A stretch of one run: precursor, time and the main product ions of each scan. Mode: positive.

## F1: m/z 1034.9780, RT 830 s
"mz","Relative intensity [%]"
"367.3361","3"
"369.3529","5"
"370.3572","3"
"623.5743","40"
"649.5925","21"
"651.6068","28"
"733.6893","5"
"735.7010","30"
"761.7145","5"
"763.7318","3"
"1034.9799","100"

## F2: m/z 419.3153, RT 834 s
"mz","Relative intensity [%]"
"71.0871","13"
"85.1027","8"
"127.1491","11"
"149.0229","54"
"195.0363","21"
"217.0173","6"
"225.0885","4"
"275.1641","17"
"293.1809","9"
"299.0107","5"
"314.9865","26"
"332.9958","5"
"358.9535","4"
"419.3125","100"

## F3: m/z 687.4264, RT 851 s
"mz","Relative intensity [%]"
"89.0608","2"
"133.0856","5"
"177.1122","4"
"217.0208","2"
"221.1360","1"
"239.0006","9"
"393.0371","3"
"432.0874","2"
"433.0267","8"
"609.0444","5"
"627.0585","7"
"678.9185","12"
"685.2320","1"
"687.4330","100"

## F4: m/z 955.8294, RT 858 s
"mz","Relative intensity [%]"
"184.0737","10"
"195.0375","6"
"603.5290","8"
"604.5378","39"
"628.5309","8"
"632.5587","20"
"655.5714","25"
"656.5638","47"
"760.5802","10"
"760.8665","11"
"761.5881","100"
"761.8644","79"
"938.8005","6"
"938.8280","21"

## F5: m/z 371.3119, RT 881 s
"mz","Relative intensity [%]"
"59.0627","20"
"116.9681","50"
"134.9790","5"
"184.8564","5"
"195.0362","100"
"268.9506","9"
"310.9966","11"
"329.0075","24"
"353.0422","7"

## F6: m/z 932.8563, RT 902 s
"mz","Relative intensity [%]"
"59.0632","1"
"100.1123","2"
"577.5172","2"
"603.5321","6"
"604.5393","3"
"605.5445","10"
"607.5560","1"
"631.5635","7"
"632.5689","5"
"633.5792","19"
"659.5944","2"
"661.6140","2"
"915.8348","1"
"932.8575","100"

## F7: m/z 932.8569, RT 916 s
"mz","Relative intensity [%]"
"100.1127","2"
"577.5163","2"
"603.5337","6"
"604.5405","3"
"605.5439","8"
"631.5610","7"
"632.5661","5"
"633.5789","20"
"659.5947","3"
"661.6110","1"
"915.8226","1"
"932.8564","100"

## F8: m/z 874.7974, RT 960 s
"mz","Relative intensity [%]"
"575.5026","47"
"577.5181","7"
"601.5177","6"
"603.5338","24"
"857.7559","3"
"874.7843","100"

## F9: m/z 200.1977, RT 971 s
"mz","Relative intensity [%]"
"54.9883","6"
"71.9533","4"
"98.9762","100"
"114.0915","5"
"140.0021","15"
"158.9969","8"
"159.0330","8"
"200.2010","50"

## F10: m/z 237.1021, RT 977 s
"mz","Relative intensity [%]"
"88.9376","7"
"114.9524","5"
"116.9685","100"
"134.9787","9"
"195.0363","64"

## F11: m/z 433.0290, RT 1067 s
"mz","Relative intensity [%]"
"186.9954","8"
"195.0340","10"
"205.0120","8"
"217.0215","8"
"221.0086","13"
"238.0854","8"
"238.9995","100"
"239.0894","10"
"263.0556","27"
"268.9972","18"
"303.0117","11"
"314.9853","12"
"345.0584","35"
"433.0282","46"

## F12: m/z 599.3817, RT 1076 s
"mz","Relative intensity [%]"
"89.0614","6"
"133.0864","12"
"177.1130","6"
"199.1260","2"
"221.1389","3"
"309.1871","1"
"353.2177","1"
"397.2468","1"
"568.8542","2"
"582.3545","4"
"590.8657","24"
"591.3666","2"
"597.4568","1"
"599.3799","100"

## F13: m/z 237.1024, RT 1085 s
"mz","Relative intensity [%]"
"88.9381","7"
"98.9760","15"
"114.9522","4"
"116.9684","100"
"134.9785","9"
"158.9965","7"
"159.0324","5"
"195.0359","84"

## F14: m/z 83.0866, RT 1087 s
"mz","Relative intensity [%]"
"53.0419","11"
"55.0576","100"
"56.0526","21"
"83.0867","38"

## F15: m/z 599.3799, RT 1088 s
"mz","Relative intensity [%]"
"89.0624","5"
"133.0858","10"
"177.1123","8"
"265.1616","3"
"374.9222","3"
"374.9479","2"
"374.9673","3"
"396.9085","6"
"397.2364","3"
"418.8863","2"
"538.9910","3"
"590.8688","25"
"591.3716","3"
"599.3824","100"

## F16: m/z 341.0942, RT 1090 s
"mz","Relative intensity [%]"
"98.9769","8"
"114.9251","4"
"152.0661","15"
"158.9035","8"
"158.9966","4"
"218.9222","6"
"218.9584","4"
"219.0211","8"
"220.9427","26"
"221.0141","10"
"258.9414","5"
"260.9646","13"
"280.9475","4"
"341.0966","100"

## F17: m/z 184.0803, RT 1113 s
"mz","Relative intensity [%]"
"82.9991","100"
"101.0077","94"
"101.9498","12"
"107.0885","5"
"111.0066","14"
"119.0190","12"
"124.0248","72"
"143.0223","18"
"143.0548","56"
"161.0664","19"
"184.0791","25"

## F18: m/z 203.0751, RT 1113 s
"mz","Relative intensity [%]"
"82.9986","91"
"101.0083","100"
"101.9517","8"
"111.0060","10"
"119.0201","12"
"125.0299","9"
"143.0183","24"
"143.0547","87"
"155.0833","12"
"161.0323","8"
"161.0680","20"
"167.0777","8"
"185.0921","7"
"203.0773","12"

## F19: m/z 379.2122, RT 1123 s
"mz","Relative intensity [%]"
"149.0229","5"
"154.9335","9"
"172.9432","9"
"196.9433","10"
"214.9533","100"
"232.9628","10"
"256.9640","26"
"257.0007","12"
"257.9673","4"
"258.9631","41"
"275.0102","7"
"276.9679","6"
"280.0945","5"
"319.0005","10"

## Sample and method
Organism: Homo sapiens
Material: cultured liver cells
Method: positive mode QTOF
Strain: HepG2
Dataset: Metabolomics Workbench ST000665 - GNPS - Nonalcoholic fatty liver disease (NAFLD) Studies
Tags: Metabolomics Workbench, ST000665, MS analysis
